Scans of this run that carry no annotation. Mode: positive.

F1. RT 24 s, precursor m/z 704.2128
#mz	norm. int. [%]
365.1053	100
362.0966	31
163.0609	12
366.1093	6
353.0908	5
325.1131	5
145.0489	4

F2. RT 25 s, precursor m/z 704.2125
#mz	norm. int. [%]
365.1049	100
362.0963	32
163.0598	14
366.1103	7
353.0915	5
145.0496	4

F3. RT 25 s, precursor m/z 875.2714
#mz	norm. int. [%]
362.0963	100
533.1534	10
363.0996	7
533.6555	5
353.0901	5

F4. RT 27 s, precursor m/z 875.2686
#mz	norm. int. [%]
362.0971	100
533.1541	13
363.0992	10
533.6556	6

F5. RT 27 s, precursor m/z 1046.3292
#mz	norm. int. [%]
362.0967	100
533.1545	38
533.6557	22
365.1054	14
363.1005	8
534.1527	7
325.1128	6
343.1222	5

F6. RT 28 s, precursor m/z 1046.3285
#mz	norm. int. [%]
362.0966	100
533.1535	45
533.6553	17
365.1056	13
363.0977	10
325.1135	7
534.1592	7
163.0599	5

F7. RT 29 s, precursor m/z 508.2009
#mz	norm. int. [%]
120.0804	100
166.0855	65
121.0833	12
149.0611	11
365.1032	7
131.0495	7
103.0568	7
127.0404	4
167.0896	4

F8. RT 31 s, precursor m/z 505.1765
#mz	norm. int. [%]
120.0805	100
166.0863	44
149.0591	11
163.0594	9
131.0523	6
167.0886	5
113.0475	4
145.0500	4
104.0616	4

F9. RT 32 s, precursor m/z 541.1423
#mz	norm. int. [%]
276.9994	100
379.0317	44
397.0421	43
145.0520	29
295.0114	23
337.0230	23
398.0451	20
288.9993	17
271.0461	15
234.9908	14
275.0066	14
97.0282	12
301.0018	12
250.0372	11

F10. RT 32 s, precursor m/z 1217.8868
#mz	norm. int. [%]
362.0975	100
533.1525	86
533.6565	35
365.1024	13
704.2103	13
534.1569	12
363.0939	8
704.7157	5
364.0917	5
325.1087	4

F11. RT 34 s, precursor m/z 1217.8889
#mz	norm. int. [%]
362.0975	100
533.1543	77
533.6560	38
534.1567	14
365.1055	12
704.2096	11
343.1252	8
325.1111	7
364.0976	5
360.1510	5
366.1406	5
704.7206	5
363.0997	5

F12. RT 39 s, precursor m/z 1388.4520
#mz	norm. int. [%]
533.1522	100
365.1068	74
362.0963	66
533.6549	36
343.1248	23
360.1504	23
704.2102	21
325.1102	15
707.2145	14
366.1100	10
534.1601	10
704.7118	10
163.0574	8
534.6604	7

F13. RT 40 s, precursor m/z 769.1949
#mz	norm. int. [%]
483.1017	100
321.0471	39
427.0768	37
279.0399	27
603.1432	23
365.1015	13
261.0275	8
622.0344	8
322.0565	6
428.0806	6
604.1513	6
339.0675	6
484.1000	5
441.0811	5

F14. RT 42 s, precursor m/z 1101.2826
#mz	norm. int. [%]
603.1468	100
759.1655	50
483.1053	42
761.1526	25
760.1642	24
435.0598	23
723.1945	18
365.1048	16
417.0470	15
604.1536	14
437.0534	14
321.0562	12
419.0424	9
605.1500	8

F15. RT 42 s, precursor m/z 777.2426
#mz	norm. int. [%]
435.1251	100
362.0956	83
433.0160	47
397.0464	25
435.0205	21
276.9967	18
365.1082	17
353.0902	16
436.1324	13
272.0647	12
398.0484	9
434.0221	9
157.0501	8
191.0367	8

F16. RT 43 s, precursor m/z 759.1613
#mz	norm. int. [%]
483.1003	100
321.0504	68
279.0382	40
435.0552	38
603.1431	38
417.0460	32
261.0264	31
437.0573	16
485.1049	14
484.1147	13
393.0654	10
418.0437	10
322.0583	8
605.1428	8

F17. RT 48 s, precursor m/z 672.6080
#mz	norm. int. [%]
362.0974	100
353.0920	45
272.0635	24
321.0506	22
263.0571	22
281.0667	21
191.0408	19
279.0434	13
483.1002	10
261.0310	9
381.0673	9
332.0949	9
365.1073	9
268.0141	8

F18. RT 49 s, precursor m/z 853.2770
#mz	norm. int. [%]
511.1636	100
365.1099	28
204.0857	18
512.1669	16
168.0637	8
366.1381	6
604.3247	5
394.0797	5
186.0790	4
500.0494	4
644.0599	4
126.0545	4
381.0739	4
463.0193	4

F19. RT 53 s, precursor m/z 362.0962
#mz	norm. int. [%]
191.0400	100
279.0388	60
182.0294	53
261.0243	48
347.0952	35
170.0365	32
161.0272	31
143.0026	30
237.0249	29
219.0181	27
85.0297	21
140.9821	21
189.0076	20
297.0505	20

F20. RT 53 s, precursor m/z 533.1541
#mz	norm. int. [%]
362.0953	100
353.0914	34
191.0370	34
281.0703	22
272.0649	18
263.0576	18
365.1039	16
182.0334	14
321.0506	14
279.0394	13
344.0850	13
302.0877	8
381.0725	7
192.0379	7

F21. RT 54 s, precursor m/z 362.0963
#mz	norm. int. [%]
191.0369	100
261.0282	71
182.0302	58
201.0067	53
321.0488	51
279.0416	46
237.0296	38
347.0957	37
127.0362	31
322.0531	31
173.0182	30
161.0275	28
152.9876	27
158.9983	27

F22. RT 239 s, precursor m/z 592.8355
#mz	norm. int. [%]
226.1190	100
244.1669	56
582.3629	55
217.1348	45
507.2236	33
444.2438	31
416.2431	30
341.1449	26
185.0934	25
129.1021	23
120.0793	23
245.1287	22
181.0969	21
197.1017	19

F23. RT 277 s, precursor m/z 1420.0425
#mz	norm. int. [%]
310.2121	100
211.1431	66
183.1506	65
185.1648	59
552.3186	56
1415.0403	53
213.1587	47
354.1793	46
1415.2939	41
1415.5614	38
311.2157	38
395.3003	35
1415.8221	34
423.2982	31

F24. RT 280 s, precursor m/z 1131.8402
#mz	norm. int. [%]
211.1414	100
213.1592	95
183.1485	72
310.2118	70
426.2364	69
280.1683	61
169.1341	59
572.3280	57
197.1276	54
185.1646	52
354.1759	51
226.1178	47
298.1748	45
552.3187	43

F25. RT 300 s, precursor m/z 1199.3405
#mz	norm. int. [%]
687.3818	100
226.1186	94
436.2520	89
687.8834	84
323.1707	46
688.3818	41
469.2785	39
946.5325	37
183.1480	34
511.2895	29
640.3875	27
244.1624	26
211.1425	26
327.1656	25

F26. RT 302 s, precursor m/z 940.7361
#mz	norm. int. [%]
226.1176	100
354.1803	53
211.1439	52
183.1505	44
436.2541	34
226.1573	28
624.3702	26
697.3675	26
323.1700	26
507.2234	25
640.3690	19
753.4424	19
198.1248	19
227.1218	18

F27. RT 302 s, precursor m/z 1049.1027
#mz	norm. int. [%]
226.1169	100
183.1480	93
436.2578	54
624.3727	44
211.1439	41
323.1718	39
598.3008	35
511.2860	34
327.1641	31
426.2364	30
257.1268	29
453.2445	28
115.0878	27
280.1657	27

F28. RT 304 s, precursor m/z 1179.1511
#mz	norm. int. [%]
226.1184	100
341.1811	78
436.2556	28
183.1520	22
470.2428	21
323.1719	20
511.2855	20
598.3044	19
1059.6254	19
211.1436	18
893.9998	16
905.4923	16
533.3112	14
624.3768	14

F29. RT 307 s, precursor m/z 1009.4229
#mz	norm. int. [%]
226.1192	100
211.1443	53
183.1479	46
436.2526	33
323.1724	30
341.1836	23
101.0726	21
640.3836	19
624.3755	18
212.1457	17
507.2314	15
565.3135	14
905.4867	14
533.3071	14

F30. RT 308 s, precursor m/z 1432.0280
#mz	norm. int. [%]
226.1173	100
598.2988	34
697.3729	31
339.1996	28
862.4797	21
211.1460	21
624.3727	21
511.2818	16
753.4435	16
640.3768	14
388.1720	14
436.2605	14
183.1463	14
893.9963	13

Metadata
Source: Homo sapiens
Instrument: maXis
Study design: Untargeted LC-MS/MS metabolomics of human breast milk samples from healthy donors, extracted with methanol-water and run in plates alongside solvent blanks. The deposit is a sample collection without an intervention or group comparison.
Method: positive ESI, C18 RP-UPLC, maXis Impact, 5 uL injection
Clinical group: healthy
Extract: methanol-water (4:1)
Material: breast milk
